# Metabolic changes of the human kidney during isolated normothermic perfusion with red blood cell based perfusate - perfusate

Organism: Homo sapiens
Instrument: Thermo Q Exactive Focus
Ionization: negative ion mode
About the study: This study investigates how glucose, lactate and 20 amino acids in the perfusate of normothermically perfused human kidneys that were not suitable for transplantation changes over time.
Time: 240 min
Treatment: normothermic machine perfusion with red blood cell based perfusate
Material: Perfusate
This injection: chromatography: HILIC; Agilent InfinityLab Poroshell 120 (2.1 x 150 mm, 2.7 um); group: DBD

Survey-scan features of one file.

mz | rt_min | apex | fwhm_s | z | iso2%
162.041 | 11.56 | 6.7e4 | 12 | - | -
272.876 | 11.56 | 3.6e4 | 5 | - | -
293.027 | 11.56 | 3.3e4 | 8 | - | -
288.949 | 11.56 | 3.1e4 | 3 | - | -
112.937 | 11.56 | 2.9e4 | 11 | - | -
140.986 | 11.56 | 5.4e4 | 5 | - | -
238.918 | 11.56 | 5.2e4 | 3 | - | -
439.085 | 11.56 | 4.0e4 | 8 | - | -
147.946 | 11.56 | 3.3e4 | 28 | - | -
175.946 | 11.56 | 3.2e4 | 8 | - | -
154.014 | 11.56 | 3.2e4 | 22 | - | -
258.877 | 11.57 | 6.7e4 | 6 | - | -
561.148 | 11.57 | 5.9e4 | 11 | - | -
178.905 | 11.57 | 5.4e4 | 5 | - | -
119.070 | 11.57 | 4.5e4 | 12 | - | -
197.895 | 11.57 | 2.2e5 | 6 | 1 | -
217.854 | 11.57 | 1.2e5 | 2 | - | -
181.900 | 11.57 | 1.0e5 | 5 | - | -
194.900 | 11.57 | 9.8e4 | 5 | - | -
294.831 | 11.57 | 9.8e4 | 2 | - | -
98.974 | 11.57 | 7.9e4 | 9 | - | -
178.884 | 11.57 | 5.7e4 | 6 | - | -
198.893 | 11.57 | 5.3e4 | 7 | - | -
186.964 | 11.57 | 3.0e4 | 4 | - | -
352.859 | 11.57 | 2.8e4 | 2 | - | -
182.898 | 11.58 | 3.3e4 | 5 | - | -
314.889 | 11.59 | 1.1e5 | 2 | - | -
234.933 | 11.59 | 1.1e5 | 3 | - | -
386.039 | 11.59 | 9.8e4 | 4 | - | -
314.899 | 11.59 | 9.2e4 | 4 | - | -
157.087 | 11.59 | 7.4e4 | 28 | - | -
172.977 | 11.59 | 3.6e4 | 2 | - | -
276.886 | 11.59 | 3.0e4 | 3 | - | -
541.053 | 11.59 | 4.9e4 | 3 | - | -
170.970 | 11.60 | 2.9e4 | 3 | - | -
370.910 | 11.61 | 1.1e5 | 5 | - | -
111.947 | 11.61 | 3.7e4 | 26 | - | -
379.000 | 11.61 | 3.5e4 | 3 | - | -
505.987 | 11.61 | 3.6e4 | 3 | - | -
274.920 | 11.61 | 3.3e4 | 1 | - | -
287.082 | 11.62 | 1.7e5 | 5 | - | -
119.001 | 11.62 | 4.0e4 | 7 | - | -
372.858 | 11.62 | 3.0e4 | 1 | - | -
470.879 | 11.63 | 6.9e4 | 2 | - | -
292.924 | 11.63 | 5.3e4 | 8 | - | -
294.915 | 11.63 | 1.4e5 | 6 | - | -
388.876 | 11.64 | 7.6e4 | 2 | - | -
74.033 | 11.64 | 3.5e4 | 40 | - | -
212.912 | 11.64 | 1.3e5 | 4 | - | -
115.004 | 11.64 | 7.7e4 | 13 | - | -
236.971 | 11.64 | 7.1e4 | 3 | - | -
270.003 | 11.64 | 5.1e4 | 2 | - | -
133.014 | 11.65 | 2.5e5 | 14 | - | -
314.889 | 11.65 | 1.0e5 | 3 | - | -
201.025 | 11.66 | 2.3e5 | 9 | - | -
195.935 | 11.66 | 2.1e5 | 4 | - | -
276.880 | 11.66 | 1.6e5 | 5 | - | -
294.890 | 11.66 | 1.4e5 | 3 | - | -
270.908 | 11.66 | 1.3e5 | 4 | - | -
76.979 | 11.67 | 1.8e5 | 3 | - | -
679.123 | 11.67 | 1.5e5 | 4 | - | -
348.865 | 11.67 | 1.3e5 | 3 | - | -
118.998 | 11.68 | 1.0e5 | 5 | - | -
813.965 | 11.68 | 9.4e4 | 3 | - | -
504.993 | 11.69 | 1.1e5 | 6 | - | -
121.039 | 11.69 | 2.4e5 | 5 | - | -
177.964 | 11.69 | 2.0e5 | 5 | - | -
149.009 | 11.69 | 1.6e5 | 8 | - | -
199.957 | 11.70 | 2.2e5 | 7 | - | -
111.009 | 11.70 | 1.2e5 | 6 | - | -
76.978 | 11.70 | 2.4e5 | 6 | - | -
538.857 | 11.70 | 1.5e5 | 4 | - | -
292.086 | 11.70 | 1.4e5 | 3 | - | -
534.870 | 11.71 | 1.8e5 | 15 | - | -
935.890 | 11.71 | 1.6e5 | 2 | - | -
270.908 | 11.71 | 1.4e5 | 4 | - | -
615.868 | 11.71 | 1.4e5 | 2 | - | -
758.764 | 11.71 | 1.4e5 | 3 | - | -
839.813 | 11.71 | 1.6e5 | 5 | - | -
711.359 | 11.72 | 1.6e5 | 3 | - | -
626.838 | 11.73 | 1.8e5 | 11 | - | -
366.982 | 11.73 | 9.6e4 | 2 | - | -
813.963 | 11.73 | 1.3e5 | 2 | - | -
889.794 | 11.74 | 2.2e5 | 4 | - | -
751.833 | 11.74 | 2.1e5 | 2 | - | -
643.324 | 11.74 | 1.9e5 | 8 | - | -
537.870 | 11.74 | 1.4e5 | 3 | - | -
350.049 | 11.74 | 1.2e5 | 6 | - | -
568.839 | 11.74 | 2.5e5 | 5 | - | -
714.818 | 11.74 | 1.9e5 | 9 | - | -
412.847 | 11.74 | 1.5e5 | 7 | - | -
663.852 | 11.74 | 1.4e5 | 2 | - | -
138.012 | 11.74 | 9.1e4 | 2 | - | -
801.815 | 11.75 | 2.4e5 | 10 | - | -
86.974 | 11.75 | 2.3e5 | 8 | - | -
570.799 | 11.75 | 2.2e5 | 8 | - | -
615.367 | 11.75 | 1.5e5 | 3 | - | -
70.419 | 11.75 | 1.2e5 | 14 | - | -
819.871 | 11.75 | 2.3e5 | 5 | - | -
172.901 | 11.75 | 2.0e5 | 3 | - | -
624.859 | 11.76 | 2.5e5 | 9 | - | -
205.035 | 11.76 | 2.1e5 | 16 | - | -
879.307 | 11.77 | 1.8e5 | 6 | - | -
93.981 | 11.77 | 1.5e5 | 13 | - | -
256.871 | 11.77 | 1.4e5 | 9 | - | -
820.370 | 11.77 | 1.6e5 | 7 | - | -
103.040 | 11.77 | 1.2e5 | 13 | - | -
450.845 | 11.78 | 2.4e5 | 23 | - | -
393.877 | 11.78 | 2.2e5 | 12 | - | -
394.836 | 11.78 | 2.6e5 | 13 | - | -
403.832 | 11.78 | 2.4e5 | 13 | - | -
353.927 | 11.78 | 2.3e5 | 11 | - | -
907.850 | 11.78 | 1.9e5 | 12 | - | -
640.002 | 11.78 | 1.8e5 | 14 | - | -
935.891 | 11.78 | 1.8e5 | 4 | - | -
802.797 | 11.78 | 1.3e5 | 8 | - | -
548.844 | 11.79 | 2.0e5 | 7 | - | -
252.943 | 11.79 | 1.3e5 | 4 | - | -
76.979 | 11.79 | 1.9e5 | 2 | - | -
354.928 | 11.79 | 1.2e5 | 3 | - | -
357.910 | 11.80 | 1.6e5 | 10 | - | -
724.827 | 11.80 | 2.3e5 | 4 | - | -
201.026 | 11.80 | 2.1e5 | 20 | - | -
584.799 | 11.80 | 2.1e5 | 12 | - | -
819.871 | 11.80 | 1.9e5 | 4 | - | -
195.935 | 11.81 | 2.6e5 | 10 | - | -
727.792 | 11.81 | 9.6e4 | 3 | - | -
111.009 | 11.82 | 1.3e5 | 14 | - | -
256.871 | 11.82 | 1.3e5 | 9 | - | -
624.859 | 11.82 | 1.2e5 | 4 | - | -
294.890 | 11.82 | 1.0e5 | 6 | - | -
270.908 | 11.83 | 1.0e5 | 2 | - | -
292.086 | 11.83 | 1.0e5 | 3 | - | -
585.971 | 11.83 | 1.2e5 | 3 | - | -
145.098 | 11.83 | 1.1e5 | 3 | - | -
467.860 | 11.84 | 1.5e5 | 2 | - | -
974.273 | 11.84 | 1.4e5 | 13 | - | -
88.040 | 11.84 | 9.1e4 | 17 | - | -
412.847 | 11.85 | 1.7e5 | 7 | - | -
252.943 | 11.85 | 1.3e5 | 3 | - | -
268.938 | 11.85 | 1.3e5 | 7 | - | -
446.027 | 11.85 | 1.4e5 | 9 | - | -
935.891 | 11.86 | 9.4e4 | 6 | - | -
342.938 | 11.86 | 1.7e5 | 3 | - | -
161.045 | 11.86 | 1.4e5 | 2 | - | -
289.075 | 11.87 | 2.2e5 | 9 | - | -
174.900 | 11.87 | 2.1e5 | 3 | - | -
196.914 | 11.87 | 2.0e5 | 13 | - | -
813.963 | 11.87 | 1.2e5 | 5 | - | -
584.975 | 11.87 | 1.2e5 | 7 | - | -
79.966 | 11.87 | 5.9e4 | 4 | - | -
315.040 | 11.88 | 1.2e5 | 4 | - | -
679.123 | 11.88 | 7.8e4 | 4 | - | -
320.062 | 11.88 | 2.3e5 | 5 | - | -
76.979 | 11.88 | 2.2e5 | 2 | - | -
465.041 | 11.88 | 8.7e4 | 8 | - | -
235.923 | 11.89 | 7.2e4 | 4 | - | -
276.880 | 11.89 | 1.7e5 | 14 | - | -
252.944 | 11.89 | 1.5e5 | 6 | - | -
626.837 | 11.89 | 1.1e5 | 4 | - | -
93.981 | 11.89 | 7.2e4 | 9 | - | -
227.201 | 11.90 | 1.3e5 | 4 | - | -
171.103 | 11.90 | 1.1e5 | 2 | - | -
270.908 | 11.90 | 8.9e4 | 10 | - | -
162.893 | 11.90 | 1.6e5 | 13 | - | -
436.883 | 11.90 | 8.4e4 | 7 | - | -
164.011 | 11.91 | 1.6e5 | 14 | - | -
394.872 | 11.91 | 1.3e5 | 3 | - | -
233.154 | 11.91 | 9.3e4 | 2 | - | -
819.869 | 11.91 | 9.2e4 | 3 | - | -
974.273 | 11.91 | 7.3e4 | 4 | - | -
159.893 | 11.91 | 1.4e5 | 7 | - | -
307.876 | 11.91 | 1.2e5 | 2 | - | -
584.799 | 11.91 | 8.0e4 | 3 | - | -
890.778 | 11.91 | 5.6e4 | 2 | - | -
165.951 | 11.92 | 1.5e5 | 11 | - | -
302.836 | 11.92 | 7.6e4 | 6 | - | -
731.893 | 11.92 | 7.4e4 | 4 | - | -
351.101 | 11.93 | 1.8e5 | 2 | - | -
201.412 | 11.94 | 2.5e5 | 14 | - | -
173.282 | 11.94 | 1.4e5 | 2 | - | -
176.655 | 11.94 | 1.2e5 | 2 | - | -
115.076 | 11.94 | 8.3e4 | 3 | - | -
360.957 | 11.94 | 7.0e4 | 10 | - | -
902.749 | 11.94 | 6.8e4 | 5 | - | -
312.965 | 11.94 | 5.6e4 | 4 | - | -
159.102 | 11.94 | 7.9e4 | 3 | - | -
975.297 | 11.94 | 6.4e4 | 3 | - | -
174.909 | 11.95 | 2.2e5 | 4 | - | -
85.029 | 11.95 | 1.0e5 | 6 | - | -
161.046 | 11.95 | 8.0e4 | 5 | - | -
324.936 | 11.95 | 6.9e4 | 2 | - | -
118.999 | 11.95 | 5.7e4 | 11 | - | -
504.993 | 11.95 | 5.3e4 | 3 | - | -
193.911 | 11.95 | 1.4e5 | 12 | - | -
136.991 | 11.96 | 5.2e4 | 4 | - | -
299.836 | 11.96 | 4.6e4 | 2 | - | -
168.050 | 11.96 | 1.0e5 | 10 | - | -
116.071 | 11.96 | 8.4e4 | 23 | - | -
508.873 | 11.96 | 4.2e4 | 2 | - | -
